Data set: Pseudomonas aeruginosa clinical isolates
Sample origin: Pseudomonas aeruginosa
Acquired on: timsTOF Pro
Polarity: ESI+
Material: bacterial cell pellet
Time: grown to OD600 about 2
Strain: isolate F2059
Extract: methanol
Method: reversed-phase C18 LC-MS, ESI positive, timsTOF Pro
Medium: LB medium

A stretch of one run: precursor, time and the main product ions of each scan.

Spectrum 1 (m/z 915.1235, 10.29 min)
<mz>70.0650 72.0796 86.0975 126.0565 167.1189 229.1559 230.1146 245.1128 259.0750 274.0943</mz>
<y>0.502 0.214 0.463 0.546 0.202 0.186 0.221 1.000 0.202 0.288</y>

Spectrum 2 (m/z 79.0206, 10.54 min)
<mz>46.9937 48.4361 48.9740 60.9735 61.0114 62.0181 62.9885 63.9976 69.4849 79.0227</mz>
<y>0.388 0.028 0.169 0.112 0.272 0.043 0.063 1.000 0.091 0.094</y>

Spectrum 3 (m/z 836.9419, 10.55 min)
<mz>70.0644 119.0825 169.1336 197.1290 230.1147 331.1653 344.1805 725.4162 726.4189 836.9440</mz>
<y>0.503 0.149 0.252 0.261 0.368 0.179 0.289 0.192 0.288 1.000</y>

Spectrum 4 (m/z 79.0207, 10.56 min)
<mz>46.9945 48.9734 61.0105 62.0198 63.9971 79.0212</mz>
<y>0.143 0.075 0.096 0.034 1.000 0.352</y>

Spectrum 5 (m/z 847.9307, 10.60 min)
<mz>70.0642 72.0793 230.1146 689.3160 730.3430 740.8729 776.3893 797.3167 798.3977 847.9319</mz>
<y>0.380 0.141 0.112 0.116 0.154 0.114 0.125 0.127 0.118 1.000</y>

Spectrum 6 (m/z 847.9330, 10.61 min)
<mz>70.0657 86.0964 126.0539 245.1171 301.1474 440.2491 798.3997 798.8954 846.4243 847.9322</mz>
<y>0.425 0.213 0.206 0.190 0.184 0.200 0.232 0.181 0.267 1.000</y>

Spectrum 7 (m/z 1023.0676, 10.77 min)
<mz>226.1196 263.1399 340.1617 360.1926 361.1953 453.2442 638.3480 653.3588 654.3622 1023.0681</mz>
<y>0.113 0.324 0.111 1.000 0.330 0.188 0.091 0.289 0.120 0.575</y>

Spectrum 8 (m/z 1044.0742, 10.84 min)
<mz>70.0644 245.1128 373.1721 472.2923 583.3217 638.3536 827.4243 828.4233 834.4620 1044.0736</mz>
<y>0.276 1.000 0.114 0.154 0.336 0.175 0.507 0.187 0.141 0.727</y>

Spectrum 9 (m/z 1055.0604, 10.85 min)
<mz>70.0654 86.0946 200.1396 245.1129 246.1179 827.4290 940.9982 941.4981 1045.0754 1055.0652</mz>
<y>0.118 0.085 0.232 0.280 0.113 0.105 0.137 0.101 0.091 1.000</y>

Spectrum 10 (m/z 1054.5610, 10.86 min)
<mz>70.0644 200.1391 245.1134 246.1148 355.1641 583.3203 829.4251 1044.0715 1044.5765 1054.5625</mz>
<y>0.158 0.254 0.649 0.121 0.134 0.123 0.123 0.128 0.258 1.000</y>

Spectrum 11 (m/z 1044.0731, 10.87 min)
<mz>70.0649 245.1134 246.1170 455.2662 583.3224 584.3239 638.3486 827.4225 828.4239 1044.0726</mz>
<y>0.138 1.000 0.156 0.104 0.231 0.123 0.097 0.427 0.222 0.791</y>

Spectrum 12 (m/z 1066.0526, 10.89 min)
<mz>70.0662 245.1137 344.1804 729.9023 951.9983 976.5779 1043.5399 1044.5356 1059.5663 1066.0573</mz>
<y>0.048 0.066 0.055 0.042 0.097 0.048 0.071 0.052 0.045 1.000</y>

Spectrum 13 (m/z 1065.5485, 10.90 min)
<mz>198.1322 199.1051 952.9857 1001.0292 1001.5337 1023.0315 1044.0372 1044.0688 1063.5426 1065.5524</mz>
<y>0.083 0.089 0.067 0.094 0.090 0.074 0.103 0.062 0.089 1.000</y>

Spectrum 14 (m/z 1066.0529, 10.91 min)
<mz>86.0961 863.9556 930.0071 1001.5356 1044.0433 1044.9907 1058.5358 1063.2115 1064.5502 1066.0542</mz>
<y>0.045 0.046 0.043 0.069 0.054 0.043 0.046 0.044 0.059 1.000</y>

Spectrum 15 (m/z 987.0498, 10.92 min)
<mz>70.0642 181.0999 245.1137 246.1154 342.1786 427.2723 583.3184 638.3465 827.4230 987.0518</mz>
<y>0.334 0.133 1.000 0.135 0.148 0.127 0.174 0.137 0.286 0.441</y>

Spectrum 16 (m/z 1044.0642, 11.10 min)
<mz>86.0969 245.1129 472.2913 583.3221 638.3484 639.3495 827.4242 828.4296 1032.5995 1044.0643</mz>
<y>0.258 1.000 0.184 0.485 0.203 0.189 0.477 0.318 0.362 0.417</y>

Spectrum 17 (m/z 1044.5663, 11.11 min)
<mz>181.0954 245.1135 246.1171 537.2955 583.3272 584.3306 638.3433 827.4216 828.4142 1044.5665</mz>
<y>0.126 1.000 0.138 0.190 0.176 0.147 0.134 0.408 0.203 0.517</y>

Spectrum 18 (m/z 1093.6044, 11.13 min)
<mz>227.1044 344.1801 345.1849 583.3223 584.3232 638.3458 639.3468 926.4850 927.4866 1093.6050</mz>
<y>0.194 0.831 0.130 0.336 0.135 0.120 0.118 0.523 0.179 1.000</y>

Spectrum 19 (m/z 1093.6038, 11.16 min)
<mz>70.0641 199.1078 227.1032 344.1814 455.2635 583.3236 638.3489 926.4858 927.4899 1093.6047</mz>
<y>0.102 0.125 0.183 0.632 0.108 0.213 0.136 0.457 0.233 1.000</y>

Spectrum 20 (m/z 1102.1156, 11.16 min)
<mz>227.1034 344.1813 583.3217 638.3470 926.4882 927.4910 1093.1067 1093.6062 1094.1033 1094.6046</mz>
<y>0.359 0.927 0.392 0.378 0.689 0.404 1.000 0.978 0.777 0.458</y>

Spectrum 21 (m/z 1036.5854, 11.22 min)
<mz>70.0645 199.1076 227.1031 342.1821 344.1815 472.2411 583.3237 926.4825 927.4899 1036.5851</mz>
<y>0.350 0.528 0.340 0.208 0.949 0.251 0.391 0.536 0.553 1.000</y>

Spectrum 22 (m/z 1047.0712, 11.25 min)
<mz>86.0956 104.0537 129.1022 183.1461 189.1230 229.1204 245.1122 344.1805 1033.2990 1047.0715</mz>
<y>0.695 0.176 0.238 0.160 0.170 0.163 0.193 0.161 0.186 1.000</y>

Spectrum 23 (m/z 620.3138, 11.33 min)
<mz>70.0646 116.0700 156.0842 169.0764 169.1335 211.1225 230.1132 231.1199 402.1807 609.3409</mz>
<y>1.000 0.284 0.270 0.159 0.159 0.391 0.952 0.170 0.273 0.201</y>

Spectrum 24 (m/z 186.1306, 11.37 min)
<mz>61.0098 75.0262 79.0197 89.0409 99.0638 100.0646 115.0579 116.0511 120.0444 144.0802</mz>
<y>1.000 0.101 0.075 0.112 0.115 0.073 0.081 0.065 0.055 0.044</y>

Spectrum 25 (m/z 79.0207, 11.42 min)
<mz>46.9947 60.9869 61.0114 62.0185 62.9896 63.9978 73.9803 77.0383 79.0209</mz>
<y>0.127 0.041 0.040 0.154 0.089 1.000 0.029 0.036 0.414</y>

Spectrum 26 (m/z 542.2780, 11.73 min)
<mz>70.0648 120.0821 127.0859 136.0753 155.0793 183.1505 187.1052 213.0847 337.2230 409.2005</mz>
<y>1.000 0.051 0.090 0.243 0.102 0.060 0.076 0.062 0.060 0.048</y>

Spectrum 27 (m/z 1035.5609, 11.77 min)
<mz>70.0650 245.1146 296.1981 455.2705 537.3007 827.4156 930.0095 930.5080 1032.5863 1035.5564</mz>
<y>0.673 1.000 0.412 0.371 0.351 0.406 0.412 0.309 0.296 0.608</y>

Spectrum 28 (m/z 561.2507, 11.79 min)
<mz>70.0639 107.0500 109.0782 154.1595 167.0692 215.0769 218.0686 391.6792 525.7610 561.2531</mz>
<y>0.427 0.397 0.316 0.316 0.323 0.323 0.323 0.610 0.500 1.000</y>

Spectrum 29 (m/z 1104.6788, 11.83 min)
<mz>86.0947 102.0550 187.1454 217.1384 526.7924 673.8368 703.8546 979.5245 1066.2216 1102.9213</mz>
<y>1.000 0.681 0.626 0.670 0.583 0.549 0.615 0.648 0.681 0.626</y>

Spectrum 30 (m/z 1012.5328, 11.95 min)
<mz>86.0955 87.0998 120.0801 129.1037 204.1344 219.1143 359.1642 757.5210 784.4036 831.0455</mz>
<y>1.000 0.247 0.408 0.186 0.390 0.426 0.146 0.144 0.151 0.144</y>

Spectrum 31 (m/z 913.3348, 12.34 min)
<mz>86.0965 343.0843 344.0878 369.0635 370.0662 468.1677 469.1700 470.1692</mz>
<y>0.034 0.132 0.032 0.523 0.058 1.000 0.241 0.030</y>

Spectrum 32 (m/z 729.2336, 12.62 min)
<mz>70.9803 221.0280 223.0426 224.0138 239.0382 241.0555 275.0661 499.1423 500.1461 517.1525</mz>
<y>0.691 0.193 0.532 0.135 0.227 0.120 0.261 1.000 0.249 0.390</y>

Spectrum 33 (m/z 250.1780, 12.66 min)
<mz>105.0726 115.0556 158.0755 170.0759 185.0966 186.0987 187.1027 195.0461 243.0691 250.1800</mz>
<y>0.178 0.530 0.295 0.420 0.901 0.845 0.246 0.258 0.193 1.000</y>

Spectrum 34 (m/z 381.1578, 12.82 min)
<mz>77.0378 86.0949 105.0340 106.0370 108.0562 146.0348 231.1306 268.0902 280.1468 381.1575</mz>
<y>0.174 0.064 1.000 0.250 0.067 0.075 0.097 0.074 0.081 0.203</y>

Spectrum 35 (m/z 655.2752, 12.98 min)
<mz>112.9920 156.9532 197.0793 372.1693 419.2224 478.2366 523.2285 536.2430 537.2541 655.2728</mz>
<y>0.177 0.128 0.135 0.138 0.280 0.135 0.187 0.131 0.170 1.000</y>

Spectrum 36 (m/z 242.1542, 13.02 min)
<mz>156.0809 159.0677 166.0649 167.0734 168.0800 183.0668 184.0770 185.0817 186.0893 242.1543</mz>
<y>0.059 0.026 0.033 0.052 0.082 0.062 0.425 0.129 0.046 1.000</y>

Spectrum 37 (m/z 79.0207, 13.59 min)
<mz>45.6839 46.9936 48.9721 61.0103 62.0188 62.9906 63.9970 68.9501 79.0211</mz>
<y>0.026 0.120 0.058 0.280 0.145 0.069 1.000 0.043 0.316</y>

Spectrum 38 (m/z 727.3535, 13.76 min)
<mz>70.0651 116.0715 183.1481 211.1434 261.0775 289.0751 326.2045 374.1637 402.1557 499.2049</mz>
<y>0.401 0.163 0.206 0.294 1.000 0.120 0.178 0.215 0.289 0.119</y>

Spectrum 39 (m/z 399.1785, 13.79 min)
<mz>80.9482 96.0721 107.0879 118.9247 135.0004 166.0599 223.0945 265.1801 380.3224 399.1784</mz>
<y>0.077 0.050 0.106 0.056 0.058 0.051 0.053 0.055 0.071 1.000</y>

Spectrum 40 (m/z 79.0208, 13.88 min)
<mz>45.9737 45.9851 46.9940 48.9745 49.5005 49.9836 54.4968 58.5035 59.9768 63.9976</mz>
<y>0.116 0.118 0.118 0.161 0.121 0.099 0.142 0.099 0.124 1.000</y>

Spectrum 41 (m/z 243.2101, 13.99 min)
<mz>68.0126 74.9310 91.0536 123.1174 130.0643 158.1889 159.0667 173.1216 207.1376 212.0476</mz>
<y>0.623 0.590 0.787 0.771 0.721 0.656 1.000 0.672 0.639 0.606</y>

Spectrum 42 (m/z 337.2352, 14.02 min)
<mz>95.0861 124.0063 176.0450 199.1367 200.0711 203.1036 205.0790 215.1781 319.2217 337.2355</mz>
<y>0.069 0.138 0.067 0.105 0.090 0.090 0.095 0.057 0.167 1.000</y>

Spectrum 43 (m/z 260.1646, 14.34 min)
<mz>110.1054 120.0812 130.0643 146.0598 147.0683 172.9342 175.0638 188.0704 220.9340 260.1666</mz>
<y>0.101 0.116 0.140 0.240 0.255 0.092 0.193 0.184 0.181 1.000</y>

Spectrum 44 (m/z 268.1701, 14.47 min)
<mz>105.0335 159.0682 172.0767 183.0690 184.0759 196.0769 209.0834 210.0920 211.0988 268.1700</mz>
<y>0.103 0.180 0.132 0.152 0.124 0.211 0.099 0.201 0.199 1.000</y>

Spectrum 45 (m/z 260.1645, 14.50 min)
<mz>104.0535 129.0571 143.0733 145.0449 146.0606 147.0651 188.0713 205.9906 241.1425 260.1671</mz>
<y>0.144 0.247 0.170 0.151 1.000 0.302 0.129 0.155 0.284 0.768</y>

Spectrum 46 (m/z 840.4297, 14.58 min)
<mz>70.0654 229.1538 230.1598 234.0682 261.0776 374.1624 402.1565 439.2939 499.2076 612.2951</mz>
<y>0.217 0.403 0.258 0.077 1.000 0.166 0.274 0.116 0.121 0.155</y>

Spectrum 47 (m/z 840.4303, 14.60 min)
<mz>70.0644 229.1536 261.0770 262.0789 289.0730 374.1615 402.1550 403.1606 439.2906 499.2045</mz>
<y>0.391 0.896 1.000 0.253 0.149 0.262 0.713 0.217 0.134 0.229</y>

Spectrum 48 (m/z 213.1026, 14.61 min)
<mz>69.0607 71.9825 93.0615 95.0887 144.0827 155.0629 169.0749 170.0847 198.0794 213.1043</mz>
<y>0.094 0.097 0.110 0.099 0.126 0.108 0.223 0.147 0.294 1.000</y>

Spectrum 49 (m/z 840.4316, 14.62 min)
<mz>70.0646 184.1529 229.1557 230.1568 261.0771 262.0825 374.1604 402.1575 439.2947 499.2137</mz>
<y>0.185 0.093 0.524 0.104 1.000 0.161 0.292 0.368 0.096 0.128</y>

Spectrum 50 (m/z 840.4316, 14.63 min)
<mz>70.0667 146.0337 212.1454 229.1553 261.0771 289.0724 374.1614 402.1553 439.2913 499.2063</mz>
<y>0.320 0.124 0.124 0.749 1.000 0.134 0.225 0.282 0.274 0.208</y>

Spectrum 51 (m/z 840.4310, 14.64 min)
<mz>70.0646 229.1079 229.1564 261.0782 374.1631 402.1600 404.1698 439.2948 499.2071 612.2930</mz>
<y>0.364 0.144 0.464 1.000 0.689 0.461 0.133 0.133 0.214 0.175</y>

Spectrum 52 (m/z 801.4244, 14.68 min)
<mz>70.0646 211.1427 222.0700 229.1557 250.0614 268.0704 335.1505 363.1456 364.1528 460.1955</mz>
<y>0.751 0.246 0.189 1.000 0.950 0.338 0.374 0.331 0.153 0.274</y>

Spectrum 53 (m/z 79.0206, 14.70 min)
<mz>46.9949 47.9640 61.0094 62.0189 62.9900 63.9975 69.4877 71.4884 79.0208</mz>
<y>0.027 0.028 0.115 0.048 0.029 1.000 0.040 0.032 0.337</y>

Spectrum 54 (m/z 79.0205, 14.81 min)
<mz>48.9738 61.0112 62.9884 63.9976 65.4800 79.0206</mz>
<y>0.158 0.047 0.055 1.000 0.055 0.178</y>

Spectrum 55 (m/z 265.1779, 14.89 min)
<mz>72.0568 83.0862 98.1077 117.0709 129.9890 170.0563 170.9750 176.1056 177.0324 265.1785</mz>
<y>0.099 0.239 0.092 0.113 0.130 0.191 0.130 0.215 0.109 1.000</y>

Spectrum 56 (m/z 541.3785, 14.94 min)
<mz>159.0678 168.0824 172.0760 184.0753 185.0826 186.0894 270.1856 271.1895 272.2013 273.2039</mz>
<y>0.367 0.066 0.232 0.408 0.181 0.065 0.715 0.209 1.000 0.115</y>

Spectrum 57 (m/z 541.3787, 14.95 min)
<mz>159.0683 168.0817 172.0761 184.0761 185.0834 186.0870 270.1859 271.1894 272.2016 273.2043</mz>
<y>0.263 0.047 0.188 0.243 0.176 0.036 0.533 0.145 1.000 0.064</y>

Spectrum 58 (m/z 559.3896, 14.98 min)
<mz>130.0657 159.0677 172.0762 184.0750 186.0911 270.1860 272.2004 273.2050 288.1950 289.1993</mz>
<y>0.081 0.568 0.224 0.093 0.118 0.131 1.000 0.198 0.707 0.160</y>

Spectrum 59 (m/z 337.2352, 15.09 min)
<mz>54.9851 62.9798 69.0699 80.9468 81.0371 135.1208 174.0547 176.9971 319.2230 337.2356</mz>
<y>0.111 0.057 0.075 0.090 0.071 0.148 0.085 0.052 0.128 1.000</y>

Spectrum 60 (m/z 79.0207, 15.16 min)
<mz>45.9865 46.9949 48.9741 60.4825 61.0102 62.0181 62.9880 63.9978 65.4791 79.0207</mz>
<y>0.049 0.058 0.091 0.062 0.235 0.098 0.036 1.000 0.058 0.407</y>

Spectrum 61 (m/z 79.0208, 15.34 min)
<mz>46.9938 61.0097 62.0137 62.9882 63.9974 65.0001 65.4779 79.0208</mz>
<y>0.032 0.154 0.053 0.027 1.000 0.045 0.032 0.714</y>

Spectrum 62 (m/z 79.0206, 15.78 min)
<mz>46.9928 48.9716 61.0101 63.9975 79.0209</mz>
<y>0.032 0.076 0.136 1.000 0.236</y>

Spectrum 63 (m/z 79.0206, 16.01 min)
<mz>46.9940 51.0229 56.9626 61.0099 62.0183 62.9914 63.5027 63.9973 69.4852 79.0205</mz>
<y>0.028 0.065 0.042 0.177 0.046 0.043 0.042 1.000 0.064 0.557</y>

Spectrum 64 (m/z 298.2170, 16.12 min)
<mz>130.0635 154.0639 159.0670 168.0810 172.0770 183.0696 184.0768 185.0798 198.0948 298.2168</mz>
<y>0.083 0.050 0.182 0.146 0.218 0.118 0.641 0.093 0.061 1.000</y>

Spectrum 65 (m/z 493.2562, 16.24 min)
<mz>86.0964 87.0989 101.0748 121.1000 125.0001 166.0647 184.0734 395.2219 410.2051 493.2570</mz>
<y>0.216 0.074 0.064 0.076 0.232 0.082 1.000 0.064 0.079 0.290</y>

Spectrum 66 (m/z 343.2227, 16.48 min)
<mz>61.0115 71.0521 79.0545 105.0443 117.0351 141.0785 155.1089 159.0652 191.1445 343.2212</mz>
<y>0.111 0.124 0.155 0.167 0.124 0.121 0.142 0.108 0.096 1.000</y>

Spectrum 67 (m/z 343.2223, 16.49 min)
<mz>70.0632 129.0597 130.0632 151.1109 157.9205 182.0958 183.0651 184.0763 325.2097 343.2227</mz>
<y>0.113 0.128 0.135 0.131 0.113 0.102 0.135 0.172 0.117 1.000</y>

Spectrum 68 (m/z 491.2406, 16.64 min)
<mz>80.9478 136.9648 146.0580 172.0402 200.0759 249.1034 249.1229 373.7589 469.2354 491.2409</mz>
<y>0.054 0.056 0.054 0.056 0.086 0.064 0.064 0.060 0.052 1.000</y>

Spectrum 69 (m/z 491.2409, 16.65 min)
<mz>130.0285 134.1024 135.1173 217.0604 219.0933 220.1427 233.8831 243.2308 355.1508 491.2394</mz>
<y>0.112 0.082 0.136 0.094 0.106 0.088 0.118 0.112 0.085 1.000</y>

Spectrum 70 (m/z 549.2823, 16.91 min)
<mz>80.9481 82.9442 100.0126 102.0396 109.1029 151.1128 179.0675 254.0693 474.9872 549.2800</mz>
<y>0.114 0.071 0.107 0.117 0.090 0.098 0.081 0.095 0.079 1.000</y>

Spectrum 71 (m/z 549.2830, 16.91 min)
<mz>57.0692 218.9112 242.1526 295.1758 306.2395 308.9077 332.1736 420.2721 429.2929 549.2820</mz>
<y>0.129 0.088 0.088 0.085 0.105 0.088 0.081 0.092 0.081 1.000</y>

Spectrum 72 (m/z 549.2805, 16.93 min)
<mz>80.9480 85.1020 109.0654 214.1610 218.9183 253.0537 273.1425 329.0357 461.1892 549.2825</mz>
<y>0.104 0.145 0.093 0.058 0.112 0.074 0.063 0.066 0.079 1.000</y>

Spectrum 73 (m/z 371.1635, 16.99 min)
<mz>71.0488 80.9469 100.9195 137.1004 149.0448 230.1854 283.2632 330.3022 337.2142 371.1625</mz>
<y>0.049 0.122 0.063 0.108 0.171 0.161 0.192 0.052 0.098 1.000</y>

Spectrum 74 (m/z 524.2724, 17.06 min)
<mz>124.9381 150.9358 167.9803 325.2042 443.1120 463.2191 464.2165 467.2088 481.2300 524.2726</mz>
<y>0.301 0.111 0.328 0.086 0.086 0.400 0.133 0.091 0.096 1.000</y>

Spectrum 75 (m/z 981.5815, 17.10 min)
<mz>55.0550 120.9661 195.0011 339.2885 379.2768 459.2522 460.2590 502.2903 503.2957 504.2969</mz>
<y>0.065 0.100 0.075 0.079 0.035 0.108 0.053 1.000 0.168 0.077</y>

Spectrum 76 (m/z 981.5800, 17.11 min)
<mz>70.0725 120.9666 195.0007 339.2924 441.2358 457.2145 459.2481 460.2545 502.2909 503.2932</mz>
<y>0.052 0.106 0.070 0.081 0.075 0.047 0.225 0.049 1.000 0.128</y>

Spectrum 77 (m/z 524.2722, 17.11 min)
<mz>124.9370 136.0076 140.9239 142.9503 167.9806 172.0946 178.9701 199.0175 463.2194 524.2726</mz>
<y>0.369 0.083 0.072 0.080 0.309 0.054 0.086 0.056 0.387 1.000</y>

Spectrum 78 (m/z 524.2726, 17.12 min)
<mz>62.0598 62.9806 68.0228 124.9382 167.9790 194.1121 195.1102 463.2246 464.2222 524.2731</mz>
<y>0.094 0.077 0.085 0.203 0.145 0.159 0.082 0.263 0.114 1.000</y>

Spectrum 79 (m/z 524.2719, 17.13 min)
<mz>90.9761 95.0841 124.9374 167.9803 175.0543 242.0160 463.2213 464.2259 467.2048 524.2709</mz>
<y>0.132 0.123 0.362 0.558 0.110 0.104 1.000 0.298 0.107 0.963</y>

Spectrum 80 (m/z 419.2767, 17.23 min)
<mz>70.0651 85.0644 121.0653 123.0757 226.9517 257.1338 299.1559 336.2619 401.0071 419.2768</mz>
<y>0.100 0.074 0.074 0.120 0.077 0.086 0.094 0.151 0.097 1.000</y>

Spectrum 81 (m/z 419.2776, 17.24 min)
<mz>81.0705 90.9847 136.9306 147.1153 227.9865 230.1173 251.1228 257.1157 361.3472 419.2760</mz>
<y>0.062 0.072 0.070 0.090 0.082 0.065 0.109 0.082 0.087 1.000</y>

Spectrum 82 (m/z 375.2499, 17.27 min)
<mz>80.9494 84.0438 148.1125 155.1070 157.1002 183.1017 184.1115 249.1118 319.1786 375.2499</mz>
<y>0.060 0.097 0.064 0.062 0.095 0.070 0.066 0.078 0.056 1.000</y>

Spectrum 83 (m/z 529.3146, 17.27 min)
<mz>83.0844 112.0540 136.0631 137.0949 177.0613 229.0652 239.1719 359.2497 388.0421 529.3163</mz>
<y>0.285 0.103 0.185 0.121 0.100 0.109 0.106 0.106 0.148 1.000</y>

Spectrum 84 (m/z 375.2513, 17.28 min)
<mz>61.0396 79.0209 142.0270 142.1281 142.9384 152.9447 156.0770 249.1061 299.1523 375.2520</mz>
<y>0.052 0.052 0.083 0.128 0.064 0.062 0.066 0.058 0.068 1.000</y>

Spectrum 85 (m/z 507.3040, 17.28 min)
<mz>98.9198 155.0993 156.9556 226.9488 318.0596 371.1718 391.2565 393.9976 435.2309 507.3022</mz>
<y>0.040 0.034 0.040 0.034 0.040 0.034 0.037 0.036 0.039 1.000</y>

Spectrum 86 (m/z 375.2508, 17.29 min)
<mz>67.0531 101.0717 105.0683 136.9232 142.9349 172.1330 189.1284 233.1317 239.1372 375.2511</mz>
<y>0.064 0.104 0.055 0.069 0.050 0.045 0.066 0.055 0.041 1.000</y>

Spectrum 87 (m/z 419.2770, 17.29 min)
<mz>80.9471 81.0733 82.9783 142.0625 193.9719 205.1240 207.1346 209.0880 241.1734 419.2761</mz>
<y>0.047 0.078 0.049 0.042 0.032 0.037 0.040 0.040 0.046 1.000</y>

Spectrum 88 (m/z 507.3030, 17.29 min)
<mz>71.0851 81.0683 85.1018 105.0490 136.9324 175.1295 354.8972 409.1945 485.8745 507.3044</mz>
<y>0.121 0.124 0.139 0.106 0.097 0.112 0.115 0.109 0.109 1.000</y>

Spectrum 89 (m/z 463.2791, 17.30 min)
<mz>80.0540 93.0688 98.0337 112.0497 142.0631 154.0592 177.1636 226.9561 247.2089 463.2781</mz>
<y>0.078 0.055 0.083 0.083 0.059 0.091 0.059 0.059 0.082 1.000</y>

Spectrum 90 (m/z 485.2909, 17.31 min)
<mz>71.0839 133.0856 151.0359 209.1206 213.0091 267.0663 280.9940 371.1550 427.2313 485.2919</mz>
<y>0.163 0.103 0.115 0.117 0.095 0.095 0.089 0.103 0.103 1.000</y>

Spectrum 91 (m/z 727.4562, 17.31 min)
<mz>64.9773 111.0406 127.0404 142.9398 184.1039 199.0963 442.1563 641.3555 712.0987 727.4592</mz>
<y>0.083 0.095 0.071 0.061 0.063 0.131 0.077 0.079 0.067 1.000</y>

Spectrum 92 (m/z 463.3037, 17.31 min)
<mz>111.0416 127.0380 147.1116 148.1222 223.1362 248.2134 296.9293 306.1464 386.2465 463.3025</mz>
<y>0.031 0.049 0.031 0.026 0.029 0.033 0.023 0.044 0.026 1.000</y>

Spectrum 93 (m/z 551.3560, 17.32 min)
<mz>57.0692 111.0416 116.0716 130.0288 136.9301 137.0660 199.1055 230.1116 504.2916 551.3532</mz>
<y>0.096 0.098 0.112 0.098 0.084 0.091 0.093 0.086 0.098 1.000</y>

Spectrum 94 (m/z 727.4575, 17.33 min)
<mz>86.0965 127.1461 133.1005 156.0756 184.0724 186.0858 259.1154 479.2458 641.3525 727.4564</mz>
<y>0.048 0.039 0.032 0.045 0.045 0.051 0.037 0.045 0.047 1.000</y>

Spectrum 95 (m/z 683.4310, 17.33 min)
<mz>98.0377 128.0436 136.0842 155.0685 171.0631 172.1171 435.2203 597.3284 598.3265 683.4324</mz>
<y>0.070 0.054 0.070 0.067 0.097 0.065 0.104 0.065 0.059 1.000</y>

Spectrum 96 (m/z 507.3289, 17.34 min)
<mz>68.0217 71.0863 121.0661 133.0846 191.0320 195.0955 357.1683 429.3235 471.2164 507.3281</mz>
<y>0.036 0.029 0.032 0.041 0.033 0.031 0.033 0.028 0.040 1.000</y>

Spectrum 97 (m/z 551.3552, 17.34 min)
<mz>58.0398 67.0530 84.0453 90.9769 98.0341 112.0489 119.0892 127.0355 465.2454 551.3553</mz>
<y>0.038 0.048 0.031 0.054 0.099 0.043 0.035 0.163 0.034 1.000</y>

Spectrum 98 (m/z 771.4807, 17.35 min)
<mz>55.0544 71.0102 111.0441 125.0559 170.0908 194.9976 201.0944 271.1482 685.3842 771.4827</mz>
<y>0.068 0.072 0.066 0.068 0.095 0.100 0.098 0.101 0.083 1.000</y>

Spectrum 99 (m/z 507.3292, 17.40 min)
<mz>52.9995 89.0725 112.0513 119.0895 129.1047 169.0325 283.1387 422.7530 505.3326 507.3284</mz>
<y>0.035 0.040 0.083 0.036 0.031 0.029 0.029 0.027 0.034 1.000</y>

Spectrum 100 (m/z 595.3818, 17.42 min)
<mz>98.0352 118.0690 121.0658 132.0450 136.0603 142.0583 169.0643 397.0457 448.1574 595.3809</mz>
<y>0.058 0.036 0.039 0.045 0.036 0.046 0.039 0.040 0.040 1.000</y>
